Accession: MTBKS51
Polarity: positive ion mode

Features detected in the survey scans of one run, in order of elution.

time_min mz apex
14.34 174.957 3.5e1
14.34 478.427 3.5e1
14.34 411.350 3.2e1
14.34 165.990 3.2e1
14.35 540.437 4.5e1
14.35 483.402 4.1e1
14.35 426.410 3.2e1
14.36 659.517 5.5e1
14.36 421.344 4.9e1
14.37 424.367 6.2e1
14.37 522.489 3.4e1
14.37 616.465 3.4e1
14.38 408.360 6.2e1
14.38 426.401 3.2e1
14.38 394.349 3.2e1
14.39 184.984 1.4e2
14.39 182.960 9.3e1
14.39 440.362 6.2e1
14.39 436.382 3.5e1
14.39 145.952 3.4e1
14.40 409.351 3.5e1
14.41 427.377 4.2e1
14.41 379.304 4.2e1
14.41 174.960 3.8e1
14.42 335.270 4.6e1
14.42 451.393 3.5e1
14.43 141.921 3.3e1
14.43 526.427 1.3e2
14.43 614.480 1.0e2
14.44 466.428 6.2e1
14.44 746.554 5.9e1
14.44 530.462 3.5e1
14.44 463.406 3.3e1
14.44 437.373 3.2e1
14.45 438.385 9.4e1
14.45 141.980 8.5e1
14.45 223.990 5.3e1
14.45 139.924 3.4e1
14.46 149.021 3.6e1
14.46 584.461 3.6e1
14.47 144.982 3.7e1
14.47 494.455 3.7e1
14.47 149.025 3.3e1
14.48 488.402 3.9e1
14.49 421.346 5.0e1
14.49 443.329 4.9e1
14.49 182.958 8.2e1
14.49 747.562 3.3e1
14.50 223.986 5.2e1
14.50 487.376 4.9e1
14.50 454.435 4.8e1
14.50 659.516 4.5e1
14.50 426.395 3.4e1
14.51 490.436 4.2e1
14.51 142.989 3.9e1
14.52 484.383 8.8e1
14.52 466.422 6.9e1
14.52 492.449 3.9e1
14.52 615.474 3.8e1
14.52 564.541 3.6e1
14.53 438.389 8.6e1
14.53 659.504 3.7e1
14.53 245.881 3.2e1
14.54 527.435 4.5e1
14.54 463.398 3.9e1
14.54 410.350 7.3e1
14.54 421.350 5.3e1
14.54 485.386 3.8e1
14.54 284.908 3.7e1
14.55 572.441 5.4e1
14.55 174.956 3.3e1
14.55 462.391 3.1e1
14.56 143.960 8.6e1
14.56 528.410 7.8e1
14.56 496.417 5.8e1
14.56 443.335 5.2e1
14.56 522.493 3.7e1
14.56 493.445 3.3e1
14.56 576.531 3.2e1
14.57 571.458 4.8e1
14.57 149.022 4.6e1
14.57 468.371 4.3e1
14.57 494.454 3.6e1
14.57 590.551 3.2e1
14.57 448.380 3.1e1
14.58 223.986 6.2e1
14.58 445.325 4.6e1
14.59 498.390 6.5e1
14.59 379.301 4.1e1
14.59 606.583 3.5e1
14.60 529.438 8.5e1
14.60 410.346 6.5e1
14.60 703.533 3.4e1
14.60 452.404 9.5e1
14.60 491.430 4.7e1
14.60 564.523 4.6e1
14.60 367.189 4.5e1
14.60 562.522 4.3e1
14.60 436.385 3.4e1
14.60 461.375 3.4e1
14.60 447.353 3.3e1
14.60 426.401 3.3e1
14.60 518.465 3.3e1
14.61 256.260 8.8e1
14.61 466.429 7.2e1
14.61 479.430 4.2e1
14.61 485.386 3.9e1
14.61 674.471 3.5e1
14.61 377.326 3.2e1
14.61 580.569 3.1e1
14.62 464.420 6.1e1
14.62 450.399 4.5e1
14.62 628.493 4.4e1
14.62 165.988 3.5e1
14.62 488.409 3.1e1
14.63 658.508 9.2e1
14.63 528.420 8.2e1
14.63 174.962 3.6e1
14.63 536.512 3.2e1
14.64 443.328 4.5e1
14.64 453.407 4.3e1
14.64 790.576 3.7e1
14.64 576.544 3.4e1
14.65 476.415 6.0e1
14.65 477.412 5.1e1
14.65 504.439 5.0e1
14.65 142.989 4.8e1
14.65 790.586 3.7e1
14.65 145.953 3.7e1
14.65 473.373 3.4e1
14.65 442.434 3.2e1
14.65 243.885 6.5e1
14.65 571.465 5.4e1
14.65 600.467 4.6e1
14.65 467.431 4.4e1
14.65 524.498 4.2e1
14.65 519.447 3.8e1
14.65 659.505 3.6e1
14.65 638.302 3.3e1
14.65 597.475 3.1e1
14.66 527.428 5.2e1
14.66 423.339 4.3e1
14.66 616.473 3.7e1
14.66 550.529 3.7e1
14.67 505.443 3.1e1
14.68 452.404 8.8e1
14.68 437.372 4.4e1
14.68 357.257 3.1e1
14.68 608.601 3.1e1
14.69 529.452 8.9e1
14.69 531.438 4.6e1
14.69 245.880 3.3e1
14.70 438.383 9.0e1
14.70 140.995 7.4e1
14.70 464.413 6.8e1
14.70 538.519 5.7e1
14.70 540.440 5.3e1
14.70 485.375 4.7e1
14.70 481.449 4.1e1
14.70 578.540 3.8e1
14.70 510.484 3.5e1
14.71 408.364 4.6e1
14.71 520.477 3.9e1
14.71 516.442 3.5e1
14.71 615.487 4.9e1
14.71 396.335 4.7e1
14.71 532.452 4.1e1
14.71 533.478 3.9e1
14.71 502.426 3.8e1
14.71 441.337 3.1e1
14.72 637.303 7.6e1
14.72 335.273 5.6e1
14.72 419.335 4.7e1
14.72 628.495 3.8e1
14.72 431.322 3.1e1
14.73 746.558 6.0e1
14.73 491.424 5.3e1
14.73 490.434 4.9e1
14.73 632.609 3.1e1
14.74 529.445 1.1e2
14.74 499.394 3.7e1
14.75 256.262 1.1e2
14.75 571.468 5.5e1
14.75 450.405 4.6e1
14.75 576.548 3.3e1
14.76 186.979 7.3e1
14.76 493.440 4.8e1
14.76 426.395 3.2e1
14.76 478.426 8.0e1
14.76 572.453 6.9e1
14.76 485.384 5.0e1
14.76 396.328 4.9e1
14.76 180.954 4.1e1
14.76 409.348 3.8e1
14.77 534.481 4.2e1
14.77 519.468 3.7e1
14.78 480.444 8.4e1
14.78 540.449 6.1e1
14.78 151.951 5.9e1
14.78 453.407 5.0e1
14.78 604.574 3.7e1
14.78 427.387 3.6e1
14.79 452.400 8.9e1
14.79 550.520 4.9e1
14.79 467.423 4.7e1
14.79 562.524 4.1e1
14.79 411.352 3.5e1
14.79 435.349 3.4e1
14.80 423.344 4.8e1
14.80 606.582 4.3e1
14.80 401.279 3.5e1
14.81 508.469 5.3e1
14.81 615.476 4.5e1
14.81 592.560 4.4e1
14.81 532.470 4.3e1
14.81 524.508 4.3e1
14.81 502.422 4.1e1
14.81 747.569 3.3e1
14.82 484.382 1.0e2
14.82 584.470 5.8e1
14.82 516.441 4.6e1
14.82 461.378 4.0e1
14.82 534.495 3.8e1
14.82 558.492 3.1e1
14.82 535.493 3.1e1
14.82 394.345 3.1e1
14.82 548.506 5.4e1
14.82 552.532 4.9e1
14.82 427.379 4.3e1
14.82 174.961 4.1e1
14.82 501.405 3.9e1
14.83 443.329 5.1e1
14.83 408.354 5.0e1
14.83 536.498 4.7e1
14.84 182.962 9.7e1
14.84 452.409 9.0e1
14.84 421.344 6.1e1
14.84 531.458 5.0e1
14.84 488.408 4.5e1
14.84 513.412 4.1e1
14.84 436.374 4.0e1
14.84 409.357 3.7e1
14.84 646.614 3.7e1
14.84 499.395 3.7e1
14.84 545.459 3.4e1
14.84 547.494 3.1e1
14.85 143.962 8.2e1
14.85 366.321 5.3e1
14.85 463.394 4.8e1
14.85 449.376 4.2e1
14.85 142.988 3.9e1
14.86 451.383 5.9e1
14.86 508.480 5.5e1
14.86 422.359 5.0e1
14.86 467.437 4.4e1
14.86 618.583 4.1e1
14.86 585.477 3.6e1
14.87 494.457 7.1e1
14.87 464.414 6.9e1
14.87 562.516 4.9e1
14.87 608.606 4.7e1
14.87 435.360 4.2e1
14.87 470.462 3.6e1
14.87 537.499 3.2e1
14.87 529.454 1.0e2
14.87 540.442 6.1e1
14.87 443.338 5.9e1
14.87 505.441 5.1e1
14.87 426.396 3.6e1
14.87 634.613 3.2e1
14.88 487.379 6.7e1
14.88 419.334 5.8e1
14.88 456.442 3.8e1
14.89 484.376 8.8e1
14.89 507.466 4.1e1
14.89 581.552 3.1e1
14.90 476.411 6.9e1
14.90 459.340 3.8e1
14.90 165.987 3.2e1
14.91 270.275 1.3e2
14.91 529.443 1.2e2
14.91 614.482 1.2e2
14.91 492.450 8.1e1
14.91 490.427 6.4e1
14.91 518.459 6.1e1
14.91 504.444 6.0e1
14.91 423.350 6.0e1
14.91 493.447 6.0e1
14.91 462.390 4.9e1
14.91 379.297 4.0e1
14.91 588.539 3.7e1
14.91 790.572 3.5e1
14.92 573.453 4.7e1
14.92 521.470 4.3e1
14.92 535.490 4.3e1
14.92 568.574 3.7e1
14.92 394.343 3.6e1
14.92 730.534 3.3e1
14.92 335.277 5.3e1
14.92 524.517 5.0e1
14.92 144.985 4.3e1
14.92 437.363 4.1e1
14.92 391.284 3.7e1
14.92 474.400 3.1e1
14.93 498.398 7.1e1
14.93 606.589 6.9e1
14.93 534.492 6.6e1
14.93 465.404 6.3e1
14.93 580.564 5.6e1
14.93 489.401 5.2e1
14.93 632.602 4.9e1
14.93 552.543 4.8e1
14.93 554.563 4.7e1
14.93 602.550 4.7e1
14.93 628.486 4.6e1
14.93 470.451 4.2e1
14.93 716.544 3.4e1
14.94 433.345 3.8e1
14.95 475.402 8.1e1
14.95 556.447 7.6e1
14.95 571.472 5.2e1
14.95 469.446 5.1e1
14.95 596.598 4.6e1
14.95 462.400 4.2e1
14.95 409.349 4.2e1
14.95 648.631 3.5e1
14.95 585.470 3.5e1
14.95 448.375 3.3e1
14.95 336.295 3.3e1
14.96 452.400 8.9e1
14.96 186.979 8.6e1
14.96 594.583 4.9e1
14.96 546.496 4.4e1
14.96 660.498 3.4e1
14.96 663.465 3.1e1
14.97 528.414 1.1e2
14.97 478.438 7.1e1
14.97 512.411 6.9e1
14.97 445.325 6.0e1
14.97 366.314 5.7e1
14.97 481.440 5.5e1
14.97 453.413 4.9e1
14.97 703.535 4.1e1
14.97 511.492 4.0e1
14.98 401.283 5.6e1
14.98 574.525 5.1e1
14.98 443.332 5.0e1
14.98 411.351 4.9e1
14.98 503.427 4.8e1
14.98 515.427 4.7e1
14.98 514.424 3.9e1
14.98 484.486 3.5e1
14.98 407.333 3.4e1
14.98 431.331 3.3e1
14.98 504.449 7.8e1
14.98 549.504 5.9e1
14.98 584.482 5.9e1
14.98 447.355 5.3e1
14.98 439.389 4.5e1
14.99 484.381 1.2e2
14.99 562.515 5.7e1
14.99 442.434 3.5e1
14.99 429.302 3.1e1
15.00 482.433 1.4e2
15.00 568.571 5.5e1
15.00 746.559 5.0e1
15.00 494.803 3.9e1
15.01 570.464 1.1e2
15.01 473.367 6.7e1
15.01 543.440 6.2e1
15.01 519.456 6.0e1
15.01 531.464 5.9e1
15.01 517.432 5.1e1
15.01 437.376 5.1e1
15.01 591.555 4.0e1
15.01 563.525 3.9e1
15.02 496.452 1.1e2
15.02 465.396 6.9e1
15.02 536.502 6.5e1
15.02 532.475 6.5e1
15.02 223.984 6.4e1
15.02 450.397 5.1e1
15.02 395.334 3.9e1
15.02 391.289 3.7e1
15.02 474.399 3.3e1
15.03 463.393 5.3e1
15.03 521.477 5.2e1
15.03 790.588 5.1e1
15.03 436.370 4.9e1
15.03 470.459 4.9e1
15.03 501.401 4.7e1
15.03 610.614 4.3e1
15.03 434.349 3.5e1
15.03 555.466 3.4e1
15.03 614.492 1.2e2
15.03 243.882 1.1e2
15.03 480.447 1.0e2
15.03 140.995 9.4e1
15.03 453.407 6.4e1
15.03 524.499 6.4e1
